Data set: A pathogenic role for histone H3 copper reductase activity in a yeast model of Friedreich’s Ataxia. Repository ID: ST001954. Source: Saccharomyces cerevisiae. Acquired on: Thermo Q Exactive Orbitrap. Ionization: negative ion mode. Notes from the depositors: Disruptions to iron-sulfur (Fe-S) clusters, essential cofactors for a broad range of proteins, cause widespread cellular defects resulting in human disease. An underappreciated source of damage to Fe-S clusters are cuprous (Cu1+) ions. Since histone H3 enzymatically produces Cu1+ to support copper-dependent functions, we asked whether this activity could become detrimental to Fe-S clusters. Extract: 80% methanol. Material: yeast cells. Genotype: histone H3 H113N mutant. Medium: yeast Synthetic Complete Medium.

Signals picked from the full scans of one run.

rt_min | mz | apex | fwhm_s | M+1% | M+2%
9.24 | 601.110 | 2.8e5 | 12 | - | -
9.24 | 344.050 | 1.9e5 | 12 | - | -
9.24 | 158.021 | 1.6e5 | 122 | - | -
9.24 | 314.893 | 1.4e5 | 15 | - | -
9.24 | 143.107 | 8.8e4 | 161 | - | -
9.24 | 115.075 | 7.4e4 | 158 | - | -
9.29 | 586.854 | 1.5e6 | 12 | - | -
9.29 | 752.982 | 1.1e6 | 12 | - | -
9.29 | 502.030 | 1.0e6 | 17 | 10 | -
9.29 | 392.905 | 9.8e5 | 12 | - | -
9.29 | 96.975 | 7.2e5 | 12 | - | -
9.29 | 96.973 | 6.9e5 | 15 | - | -
9.29 | 96.963 | 6.9e5 | 17 | - | -
9.29 | 226.012 | 6.6e5 | 15 | - | -
9.29 | 84.008 | 6.6e5 | 204 | - | -
9.29 | 420.021 | 6.3e5 | 15 | - | -
9.29 | 600.007 | 5.8e5 | 15 | - | -
9.29 | 412.882 | 5.2e5 | 15 | - | -
9.29 | 97.972 | 4.7e5 | 15 | - | -
9.29 | 684.832 | 4.2e5 | 9 | - | -
9.29 | 697.984 | 4.2e5 | 15 | - | -
9.29 | 431.036 | 4.1e5 | 12 | - | -
9.29 | 73.231 | 3.8e5 | 12 | - | -
9.29 | 347.031 | 3.7e5 | 26 | - | -
9.29 | 314.905 | 3.7e5 | 17 | - | -
9.29 | 174.946 | 3.3e5 | 17 | - | -
9.29 | 78.950 | 3.2e5 | 12 | - | -
9.29 | 132.945 | 2.4e5 | 12 | - | -
9.29 | 414.846 | 2.3e5 | 12 | - | -
9.29 | 490.881 | 2.2e5 | 9 | - | -
9.29 | 142.974 | 2.2e5 | 15 | - | -
9.29 | 412.869 | 2.1e5 | 15 | - | -
9.29 | 230.007 | 2.1e5 | 17 | - | -
9.29 | 254.913 | 2.1e5 | 15 | - | -
9.29 | 489.993 | 2.1e5 | 12 | - | -
9.29 | 504.010 | 2.1e5 | 12 | - | -
9.29 | 699.086 | 1.9e5 | 12 | - | -
9.29 | 795.961 | 1.8e5 | 9 | - | -
9.29 | 334.879 | 1.7e5 | 12 | - | -
9.29 | 124.963 | 1.7e5 | 15 | - | -
